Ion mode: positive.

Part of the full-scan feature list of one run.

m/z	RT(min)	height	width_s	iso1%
593.551	16.42	1.1e2	5	-
477.388	16.42	1.1e2	7	-
495.439	16.42	1.0e2	9	-
447.340	16.42	9.6e1	3	-
521.453	16.42	9.0e1	3	-
638.629	16.42	8.9e1	4	-
545.444	16.42	8.4e1	8	-
511.479	16.42	8.2e1	12	-
497.463	16.42	6.9e1	6	-
663.444	16.42	6.4e1	6	-
516.430	16.42	6.2e1	14	-
660.450	16.42	5.7e1	4	-
583.458	16.42	5.0e1	4	-
460.358	16.42	4.7e1	4	-
149.024	16.42	4.4e1	2	-
616.551	16.43	1.4e2	12	-
542.419	16.43	1.3e2	5	-
438.371	16.43	1.2e2	32	-
410.341	16.43	1.2e2	4	-
656.552	16.43	1.1e2	7	-
616.440	16.43	9.0e1	5	-
377.284	16.43	7.6e1	5	-
540.421	16.43	7.3e1	10	-
470.444	16.43	6.8e1	13	-
647.593	16.43	6.8e1	6	-
533.339	16.43	5.6e1	7	-
381.314	16.43	5.3e1	7	-
853.520	16.43	5.3e1	4	-
666.658	16.43	5.1e1	5	-
365.272	16.43	4.2e1	9	-
679.661	16.43	3.7e1	4	-
352.298	16.43	3.6e1	2	-
563.503	16.44	1.2e2	14	-
549.488	16.44	1.2e2	6	-
482.380	16.44	1.2e2	2	-
492.424	16.44	1.0e2	9	-
487.357	16.44	9.5e1	8	-
490.409	16.44	9.1e1	4	-
802.583	16.44	9.1e1	9	-
463.377	16.44	8.9e1	10	-
517.422	16.44	8.3e1	12	-
794.538	16.44	7.9e1	6	76
515.395	16.44	7.5e1	4	-
462.373	16.44	7.3e1	4	-
711.570	16.44	5.7e1	6	-
355.281	16.44	5.5e1	13	-
539.502	16.45	1.1e2	7	-
553.529	16.45	1.0e2	5	-
545.452	16.45	8.6e1	3	-
572.497	16.45	8.4e1	6	-
499.382	16.45	8.3e1	15	-
504.435	16.45	8.3e1	5	-
502.407	16.45	7.5e1	7	-
637.610	16.45	6.8e1	12	-
367.301	16.45	6.7e1	13	-
809.499	16.45	6.4e1	4	-
631.456	16.45	5.5e1	5	-
402.280	16.45	4.4e1	3	-
540.524	16.46	1.2e2	27	45
609.578	16.46	1.0e2	7	-
459.331	16.46	1.0e2	6	-
643.531	16.46	9.5e1	4	-
671.543	16.46	8.7e1	4	-
751.508	16.46	7.1e1	3	-
439.376	16.46	6.9e1	7	-
649.604	16.46	6.7e1	5	-
393.304	16.46	6.4e1	15	-
421.339	16.46	6.2e1	19	-
527.521	16.46	4.8e1	6	-
573.448	16.46	1.4e2	15	-
535.471	16.46	1.1e2	7	-
589.511	16.46	1.1e2	4	-
543.425	16.46	9.4e1	12	-
585.473	16.46	8.8e1	8	-
475.379	16.46	7.5e1	9	-
750.506	16.46	7.4e1	5	-
434.351	16.46	4.4e1	18	-
740.636	16.46	4.4e1	5	-
927.208	16.46	3.7e1	6	-
519.436	16.47	1.1e2	14	-
640.558	16.47	9.3e1	4	-
273.162	16.47	8.8e1	14	-
450.382	16.47	8.5e1	10	-
527.406	16.47	8.5e1	4	-
415.291	16.47	8.0e1	44	-
678.644	16.47	6.6e1	5	-
515.405	16.47	6.6e1	5	-
419.326	16.47	5.3e1	3	-
474.379	16.47	5.3e1	3	-
102.089	16.47	5.1e1	6	-
500.385	16.47	4.9e1	4	-
513.493	16.47	4.5e1	4	-
680.667	16.47	4.1e1	3	-
405.309	16.47	3.9e1	7	-
284.288	16.47	3.5e1	5	-
595.564	16.48	9.7e1	9	-
599.478	16.48	9.0e1	7	-
478.417	16.48	8.5e1	14	-
490.408	16.48	8.1e1	8	-
758.564	16.48	7.9e1	11	-
397.329	16.48	6.2e1	5	-
791.556	16.48	5.0e1	4	-
675.612	16.48	4.8e1	5	-
577.360	16.48	4.7e1	6	-
365.279	16.48	4.7e1	9	-
717.528	16.48	3.7e1	4	-
556.423	16.49	1.4e2	4	-
634.588	16.49	1.3e2	7	-
485.363	16.49	1.2e2	6	-
579.543	16.49	1.1e2	4	-
684.567	16.49	1.0e2	2	-
533.449	16.49	9.9e1	7	-
451.377	16.49	8.6e1	6	-
411.344	16.49	7.4e1	6	-
583.567	16.49	7.0e1	6	-
291.246	16.49	6.0e1	11	-
471.348	16.49	5.3e1	5	-
718.679	16.49	4.8e1	5	-
688.497	16.49	4.6e1	8	-
460.367	16.49	4.1e1	4	-
368.286	16.49	4.1e1	3	-
709.572	16.49	3.9e1	6	-
551.497	16.50	1.3e2	10	-
506.443	16.50	1.3e2	11	-
746.545	16.50	1.2e2	10	-
523.479	16.50	8.8e1	4	-
448.308	16.50	7.8e1	4	-
765.484	16.50	7.1e1	9	-
610.498	16.50	6.6e1	5	-
716.535	16.50	6.2e1	4	-
707.482	16.50	5.8e1	4	-
751.502	16.50	5.4e1	3	-
353.283	16.50	4.4e1	6	-
496.456	16.51	1.4e2	4	-
518.443	16.51	1.1e2	24	-
591.532	16.51	1.1e2	11	-
619.558	16.51	1.1e2	4	-
598.493	16.51	9.2e1	6	-
526.516	16.51	9.1e1	16	-
715.547	16.51	7.6e1	4	-
569.565	16.51	7.1e1	3	-
924.227	16.51	5.1e1	8	75
403.287	16.51	4.8e1	10	-
417.306	16.51	4.3e1	8	-
770.580	16.51	3.9e1	4	-
722.472	16.51	3.6e1	4	-
661.469	16.51	1.2e2	4	-
601.488	16.51	1.2e2	9	-
567.540	16.51	1.1e2	18	-
465.382	16.51	1.0e2	7	-
449.362	16.51	9.1e1	20	-
525.496	16.51	7.5e1	3	-
408.342	16.51	6.4e1	9	-
628.169	16.51	5.0e1	8	-
402.282	16.51	4.8e1	2	-
717.549	16.51	3.9e1	4	-
628.524	16.52	1.3e2	14	-
532.448	16.52	1.2e2	4	-
648.604	16.52	1.1e2	12	-
485.374	16.52	1.1e2	4	-
644.573	16.52	1.1e2	9	-
642.537	16.52	1.0e2	5	-
559.456	16.52	8.8e1	5	-
514.414	16.52	6.2e1	7	-
688.478	16.52	5.3e1	9	-
457.330	16.52	4.8e1	6	-
622.594	16.53	1.3e2	16	-
335.271	16.53	1.2e2	4	-
379.293	16.53	1.2e2	29	-
640.550	16.53	9.8e1	4	-
504.425	16.53	9.4e1	10	-
703.529	16.53	8.6e1	7	-
641.512	16.53	7.7e1	5	-
435.352	16.53	7.4e1	24	-
631.564	16.53	7.4e1	7	-
649.591	16.53	7.3e1	4	-
369.306	16.53	4.5e1	12	-
596.580	16.54	1.3e2	19	-
605.532	16.54	1.2e2	4	-
459.335	16.54	8.9e1	8	-
392.296	16.54	5.1e1	4	-
738.621	16.54	4.7e1	9	-
568.562	16.55	1.4e2	6	-
670.539	16.55	1.4e2	5	-
582.573	16.55	1.1e2	4	-
735.421	16.55	1.1e2	5	-
627.504	16.55	1.0e2	6	-
584.465	16.55	9.5e1	6	-
423.335	16.55	8.8e1	7	-
746.535	16.55	8.7e1	17	-
273.159	16.55	7.7e1	17	-
672.615	16.55	6.9e1	3	-
751.489	16.55	5.0e1	4	-
605.548	16.56	1.1e2	12	-
391.280	16.56	1.1e2	17	-
521.450	16.56	1.1e2	13	-
584.478	16.56	1.0e2	12	-
527.406	16.56	9.9e1	3	-
589.507	16.56	9.6e1	4	-
479.410	16.56	9.2e1	12	-
